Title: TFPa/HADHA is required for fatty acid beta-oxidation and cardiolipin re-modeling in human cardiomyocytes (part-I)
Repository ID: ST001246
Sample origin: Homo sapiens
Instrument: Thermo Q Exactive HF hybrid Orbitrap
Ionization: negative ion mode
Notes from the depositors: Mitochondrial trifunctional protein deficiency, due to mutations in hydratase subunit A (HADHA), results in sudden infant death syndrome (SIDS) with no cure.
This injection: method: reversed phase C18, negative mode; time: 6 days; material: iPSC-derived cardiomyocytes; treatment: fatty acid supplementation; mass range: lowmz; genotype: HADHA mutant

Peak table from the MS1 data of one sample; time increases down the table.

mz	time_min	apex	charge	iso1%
158.9381	2.70	1.2e5	-	-
140.9999	2.71	4.3e5	-	-
208.3502	2.71	1.3e5	-	-
212.9276	2.72	1.9e5	-	-
119.0239	2.73	3.2e5	-	-
114.9350	2.74	2.3e5	-	-
116.9273	2.77	8.8e5	-	-
240.0585	2.79	2.1e5	-	-
212.1001	2.79	1.2e5	-	-
313.0786	2.79	5.2e5	1	20
223.0279	2.79	3.7e5	-	-
127.0001	2.80	7.6e5	-	-
119.9458	2.80	5.0e5	-	-
143.9903	2.80	2.1e5	-	-
241.0561	2.80	1.2e5	-	-
143.0239	2.81	1.2e5	-	-
145.0509	2.82	2.0e5	-	-
212.0522	2.82	1.2e5	-	-
106.0398	2.82	5.5e5	-	-
112.9844	2.82	2.6e5	-	-
211.2300	2.82	1.1e5	-	-
212.0178	2.83	7.4e5	-	-
212.1338	2.84	5.8e5	-	-
212.1273	2.84	4.0e5	-	-
395.2954	2.84	2.6e5	-	-
116.0242	2.84	2.5e5	-	-
115.9195	2.86	5.3e5	-	-
122.0348	2.86	2.6e5	-	-
106.0398	2.91	5.5e5	-	-
132.0556	2.91	3.9e5	-	-
211.2289	2.91	1.8e5	-	-
212.9249	2.91	1.7e5	-	-
295.2642	2.92	2.1e5	-	-
339.1998	2.92	2.1e5	-	-
332.2704	2.92	1.2e5	-	-
420.3231	2.92	1.1e5	-	-
328.9844	2.93	2.5e5	-	-
181.0086	2.93	2.4e5	-	-
326.1877	2.93	1.7e5	-	-
223.0196	2.93	1.5e5	-	-
141.0522	2.93	1.3e5	-	-
491.3597	2.93	7.2e5	1	40
214.0797	2.93	6.2e5	-	-
120.0555	2.93	5.2e5	-	-
201.0249	2.93	3.4e5	-	-
220.0198	2.93	3.1e5	-	-
148.0506	2.93	2.7e5	-	-
107.0238	2.93	2.6e5	-	-
236.9710	2.93	1.5e5	-	-
316.1042	2.93	1.5e5	-	-
115.9195	2.94	9.4e5	-	-
100.8285	2.94	8.2e5	-	-
449.3123	2.94	7.2e5	1	25
344.1356	2.94	5.7e5	-	-
139.0059	2.94	4.5e5	-	-
121.0395	2.94	2.8e5	-	-
443.2103	2.94	1.8e5	-	-
284.9905	2.94	1.7e5	-	-
123.0188	2.94	1.5e5	-	-
413.3902	2.94	1.1e5	-	-
202.9868	2.95	4.2e5	-	-
627.5576	2.95	2.2e5	-	-
299.0061	2.95	2.1e5	-	-
481.3313	2.95	2.1e5	-	-
302.0885	2.95	1.7e5	-	-
212.1309	2.96	8.1e5	-	-
470.1982	2.96	2.1e5	-	-
160.9728	2.96	1.7e5	-	-
208.3520	2.96	1.6e5	-	-
114.9350	2.96	2.6e5	-	-
212.0153	2.98	7.0e5	1	12
141.0000	2.98	5.0e5	-	-
112.9844	2.98	2.6e5	-	-
212.0934	2.98	2.1e5	-	-
116.9333	2.98	1.2e5	-	-
373.2960	2.99	4.3e5	1	26
119.9458	2.99	5.2e5	-	-
431.1926	2.99	1.2e5	-	-
121.0283	2.99	1.1e5	-	-
212.1274	3.01	3.7e5	-	-
381.3375	3.01	1.9e5	-	-
111.0187	3.01	1.4e5	-	-
136.0505	3.02	1.3e5	-	-
118.9683	3.02	1.2e5	-	-
243.9530	3.02	1.4e5	-	-
211.2293	3.03	1.6e5	-	-
143.9145	3.03	1.3e5	-	-
212.0900	3.05	3.2e5	-	-
212.0557	3.05	2.5e5	-	-
192.9578	3.05	1.5e5	-	-
212.0151	3.05	4.8e5	-	-
467.3379	3.06	4.6e5	1	31
301.2536	3.06	2.8e5	-	-
134.8935	3.06	2.6e5	-	-
453.3222	3.06	2.5e5	-	-
146.0349	3.06	1.2e5	-	-
450.3152	3.08	2.5e5	-	-
188.9709	3.08	1.8e5	-	-
158.9381	3.08	1.7e5	-	-
342.3012	3.08	1.6e5	-	-
405.3038	3.08	1.2e5	-	-
508.3496	3.08	2.6e5	1	30
393.2842	3.08	2.4e5	-	-
118.0035	3.08	2.0e5	-	-
160.9728	3.08	1.8e5	-	-
117.9275	3.08	1.8e5	-	-
141.0522	3.08	1.4e5	-	-
222.0167	3.08	1.2e5	-	-
399.3116	3.09	4.2e5	-	-
311.1687	3.09	4.1e5	-	-
122.0348	3.09	3.0e5	-	-
282.2521	3.09	3.0e5	-	-
102.9307	3.09	2.2e5	-	-
439.2837	3.09	1.9e5	-	-
473.2827	3.09	1.9e5	-	-
212.1327	3.10	7.5e5	-	-
284.5812	3.10	7.3e5	-	-
281.9559	3.10	7.2e5	-	-
515.3505	3.10	5.4e5	1	28
402.3127	3.10	3.6e5	-	-
405.2596	3.10	2.7e5	-	-
316.1041	3.10	2.3e5	-	-
212.9264	3.10	2.2e5	-	-
379.2517	3.10	9.2e5	1	20
293.1760	3.10	7.6e5	-	-
277.5311	3.10	6.3e5	-	-
441.2534	3.10	3.9e5	-	-
665.5052	3.10	3.8e5	-	-
156.9800	3.10	3.5e5	-	-
114.3291	3.10	3.1e5	-	-
281.9614	3.11	8.7e5	-	-
481.3304	3.11	8.6e5	1	18
130.0399	3.11	5.3e5	-	-
220.0196	3.11	5.1e5	-	-
729.6269	3.11	4.3e5	-	-
114.3314	3.11	1.5e5	-	-
284.5760	3.12	8.7e5	-	-
277.5262	3.12	7.0e5	-	-
212.0200	3.12	6.1e5	-	-
343.2854	3.12	5.8e5	-	-
381.3120	3.12	5.5e5	-	-
339.1997	3.12	5.3e5	-	-
423.2258	3.12	4.3e5	-	-
687.5795	3.12	2.3e5	-	-
383.1894	3.12	2.3e5	-	-
529.2732	3.12	1.9e5	-	-
358.1511	3.13	6.4e5	-	-
298.1295	3.13	1.4e5	-	-
101.9325	3.14	5.7e5	-	-
344.1354	3.14	3.7e5	-	-
450.3151	3.14	3.2e5	-	-
119.0239	3.14	3.0e5	-	-
119.9458	3.14	4.4e5	-	-
107.0238	3.14	2.2e5	-	-
159.9779	3.14	2.2e5	-	-
121.9428	3.14	2.1e5	-	-
136.0505	3.14	1.8e5	-	-
418.3256	3.15	2.5e5	-	-
159.0666	3.15	2.0e5	-	-
212.1291	3.16	7.4e5	1	7
116.9712	3.18	2.5e5	-	-
299.0062	3.18	1.4e5	-	-
118.9683	3.18	1.2e5	-	-
525.4162	3.19	4.3e5	1	27
114.9350	3.19	2.5e5	-	-
501.3720	3.19	2.4e5	-	-
511.4008	3.19	2.2e5	1	19
447.3847	3.19	2.2e5	-	-
528.3908	3.19	1.4e5	-	-
479.3745	3.20	2.5e5	1	46
253.2172	3.21	1.3e5	-	-
395.2764	3.22	1.8e5	-	-
211.2275	3.22	1.7e5	-	-
119.9458	3.22	5.5e5	-	-
393.2769	3.22	5.5e5	-	-
477.3587	3.22	2.8e5	-	-
143.9904	3.22	2.0e5	-	-
208.3508	3.22	1.4e5	-	-
435.3479	3.23	1.8e5	-	-
212.0153	3.24	5.7e5	-	-
222.9364	3.24	1.3e5	-	-
246.9811	3.25	2.0e5	-	-
144.0192	3.25	1.2e5	-	-
192.9578	3.26	1.2e5	-	-
445.3692	3.26	1.5e5	-	-
117.0446	3.26	1.4e5	-	-
146.0349	3.26	1.1e5	-	-
120.0555	3.28	4.2e5	-	-
523.4008	3.28	1.9e5	1	24
223.0278	3.28	1.7e5	-	-
499.3565	3.28	1.7e5	-	-
509.3851	3.28	1.2e5	-	-
239.0594	3.29	7.3e5	-	-
655.1596	3.29	3.5e5	-	-
297.0470	3.29	3.5e5	-	-
116.9712	3.29	2.5e5	-	-
463.3796	3.29	2.5e5	-	-
645.1308	3.29	2.1e5	-	-
243.9530	3.29	1.8e5	-	-
212.0967	3.29	1.4e5	-	-
166.0397	3.29	1.4e5	-	-
657.1584	3.29	1.3e5	-	-
212.0490	3.29	1.3e5	-	-
115.9195	3.30	6.9e5	-	-
141.0000	3.31	4.7e5	-	-
212.1010	3.31	1.2e5	-	-
143.0352	3.31	1.2e5	-	-
921.3318	3.32	7.1e5	1	48
297.2798	3.32	2.7e5	1	16
234.9754	3.32	2.5e5	-	-
212.0557	3.32	2.2e5	-	-
297.2436	3.32	1.3e5	-	-
187.0090	3.32	1.3e5	-	-
405.3038	3.33	4.4e5	1	26
672.4159	3.33	1.4e5	-	-
255.0727	3.33	1.1e5	-	-
433.3355	3.34	9.4e5	1	30
419.3200	3.34	8.0e5	1	40
112.9844	3.34	7.3e5	-	-
230.0487	3.34	7.0e5	-	-
104.9318	3.34	6.6e5	-	-
202.9868	3.34	6.4e5	-	-
184.0427	3.34	6.2e5	-	-
358.1512	3.34	6.1e5	1	25
293.1759	3.34	6.0e5	1	26
615.5396	3.34	5.3e5	-	-
188.9709	3.34	5.1e5	-	-
344.1355	3.34	5.0e5	-	-
571.1662	3.34	4.8e5	1	32
351.2519	3.34	3.8e5	-	-
103.2630	3.34	3.5e5	-	-
365.2673	3.34	3.3e5	-	-
235.8439	3.34	3.1e5	-	-
987.4025	3.34	3.1e5	1	63
311.2956	3.34	3.1e5	1	12
104.8225	3.34	2.8e5	-	-
285.2708	3.34	2.8e5	-	-
269.0883	3.34	2.6e5	-	-
134.0348	3.34	2.5e5	-	-
298.1300	3.34	2.4e5	-	-
276.9917	3.34	2.1e5	-	-
302.0885	3.34	2.1e5	-	-
103.3745	3.34	2.0e5	-	-
316.1042	3.34	2.0e5	-	-
171.1018	3.34	1.9e5	-	-
587.5075	3.34	1.9e5	-	-
236.0948	3.34	1.9e5	-	-
174.9534	3.34	1.8e5	-	-
262.9763	3.34	1.8e5	-	-
235.8513	3.34	1.7e5	-	-
270.9748	3.34	1.7e5	-	-
105.0433	3.34	1.6e5	-	-
256.9591	3.34	1.5e5	-	-
332.2704	3.34	1.4e5	-	-
236.9711	3.34	1.4e5	-	-
269.2123	3.34	1.4e5	-	-
583.3533	3.34	1.3e5	-	-
901.3658	3.34	1.3e5	-	-
155.0703	3.34	1.1e5	-	-
203.0568	3.34	1.1e5	-	-
166.0321	3.34	1.1e5	-	-
267.2330	3.34	1.1e5	-	-
920.3352	3.34	8.6e5	-	-
212.1342	3.34	5.0e5	-	-
227.2014	3.34	4.1e5	1	18
141.0522	3.34	3.8e5	-	-
416.2842	3.34	2.6e5	-	-
258.2518	3.34	1.4e5	-	-
214.0797	3.35	5.7e5	-	-
212.0590	3.35	4.5e5	-	-
1043.3374	3.36	1.8e5	-	-
215.8975	3.36	1.5e5	-	-
115.9194	3.37	5.6e5	-	-
212.0217	3.37	4.5e5	-	-
328.9840	3.37	1.2e5	-	-
212.1282	3.38	6.1e5	1	12
119.9458	3.38	3.3e5	-	-
116.9712	3.38	2.4e5	-	-
192.9578	3.38	1.1e5	-	-
212.0501	3.38	1.4e5	-	-
369.2408	3.39	5.0e5	1	22
791.4879	3.39	4.5e5	1	55
116.9273	3.40	8.2e5	-	-
212.1315	3.40	8.1e5	1	9
394.2630	3.40	6.7e5	-	-
212.0152	3.40	5.4e5	-	-
481.3308	3.40	2.5e5	-	-
246.9811	3.40	2.0e5	-	-
133.0396	3.40	1.4e5	-	-
102.9308	3.40	1.4e5	-	-
923.5080	3.40	1.4e5	1	26
339.2000	3.40	1.3e5	-	-
304.9400	3.40	1.2e5	-	-
208.3517	3.41	1.6e5	-	-
115.9195	3.41	7.3e5	-	-
243.9530	3.41	1.5e5	-	-
212.0510	3.41	1.2e5	-	-
101.9325	3.42	4.5e5	-	-
368.2472	3.42	2.7e5	-	-
114.9350	3.42	2.5e5	-	-
767.4874	3.42	2.1e5	-	-
284.9905	3.42	1.5e5	-	-
451.3434	3.42	1.2e5	-	-
447.3846	3.44	3.6e5	-	-
461.3639	3.44	2.7e5	1	44
105.0446	3.44	1.1e5	-	-
694.4678	3.45	4.2e5	1	40
463.3797	3.45	3.8e5	1	34
741.4737	3.45	2.7e5	1	41
680.4516	3.45	1.6e5	-	-
445.3688	3.45	1.5e5	-	-
409.3687	3.46	3.9e5	1	26
212.0149	3.47	4.8e5	-	-
431.3379	3.47	1.8e5	-	-
212.1278	3.47	5.4e5	-	-
121.9428	3.47	1.6e5	-	-
119.9458	3.48	3.9e5	-	-
361.3115	3.48	3.6e5	-	-
841.5037	3.49	3.0e5	1	46
397.3323	3.50	1.7e5	-	-
212.0216	3.50	4.2e5	-	-
116.9273	3.51	7.9e5	-	-
401.3273	3.51	2.3e5	-	-
143.9903	3.51	1.8e5	-	-
423.3266	3.51	1.4e5	-	-
212.0523	3.51	1.4e5	-	-
457.3172	3.51	1.4e5	-	-
817.5039	3.52	8.9e5	1	57
156.9800	3.52	2.3e5	-	-
867.5190	3.52	1.9e5	-	-
212.0183	3.53	8.0e5	1	10
140.9999	3.53	5.1e5	-	-
212.1282	3.54	6.5e5	-	-
127.0004	3.55	9.2e5	-	-
635.4111	3.55	7.6e5	1	55
158.9381	3.55	1.7e5	-	-
583.3776	3.55	1.4e5	-	-
212.0933	3.57	2.5e5	-	-
607.4224	3.57	1.7e5	-	-
208.3541	3.57	1.3e5	-	-
743.4872	3.58	6.2e5	1	39
767.4883	3.58	2.0e5	1	59
443.2477	3.58	1.5e5	-	-
131.0351	3.58	1.1e5	-	-
115.9195	3.61	7.9e5	-	-
139.0059	3.61	3.2e5	-	-
638.4197	3.61	2.2e5	1	49
819.5192	3.62	9.0e5	1	56
127.0004	3.62	7.2e5	-	-
608.4328	3.62	1.6e5	-	-
159.9746	3.63	5.4e5	-	-
122.0348	3.63	2.1e5	-	-
875.5069	3.63	1.5e5	1	53
134.8935	3.64	2.7e5	-	-
396.3483	3.64	2.4e5	-	-
212.9253	3.64	1.9e5	-	-
211.2289	3.64	1.7e5	-	-
123.0552	3.64	1.3e5	-	-
827.4620	3.64	1.3e5	-	-
146.0349	3.64	1.2e5	-	-
843.5191	3.65	3.0e5	1	61
851.5057	3.65	2.3e5	1	68
116.9197	3.65	1.4e5	-	-
339.1999	3.65	1.3e5	-	-
102.9307	3.65	1.3e5	-	-
420.3229	3.65	1.2e5	-	-
212.1335	3.65	6.6e5	-	-
729.1792	3.65	4.3e5	1	57
223.0278	3.65	3.2e5	-	-
119.0238	3.65	2.6e5	-	-
149.0085	3.65	2.4e5	-	-
159.9779	3.65	1.6e5	-	-
297.0471	3.65	1.5e5	-	-
925.5222	3.65	1.3e5	-	-
746.1701	3.65	1.2e5	-	-
166.0396	3.66	2.5e5	-	-
719.1503	3.66	2.2e5	1	49
139.0059	3.67	2.4e5	-	-
145.0508	3.67	2.2e5	-	-
116.9273	3.68	8.8e5	-	-
508.3498	3.68	2.4e5	-	-
439.2834	3.68	1.4e5	-	-
117.9274	3.68	1.2e5	-	-
212.0652	3.68	8.5e5	-	-
459.3483	3.68	6.1e5	1	31
1167.7013	3.68	3.0e5	1	59
423.3845	3.68	1.5e5	-	-
855.5040	3.71	1.7e5	1	63
115.0752	3.71	1.4e5	-	-
869.5345	3.73	1.3e5	-	-
962.3257	3.74	5.8e5	1	62
945.3375	3.74	4.5e5	1	54
479.3745	3.74	2.6e5	-	-
935.3081	3.75	3.3e5	1	48
116.9712	3.75	1.9e5	-	-
1059.3155	3.75	1.9e5	1	67
141.0522	3.75	1.5e5	-	-
539.3957	3.75	1.5e5	-	-
115.9195	3.76	6.9e5	-	-
881.5204	3.76	4.3e5	1	41
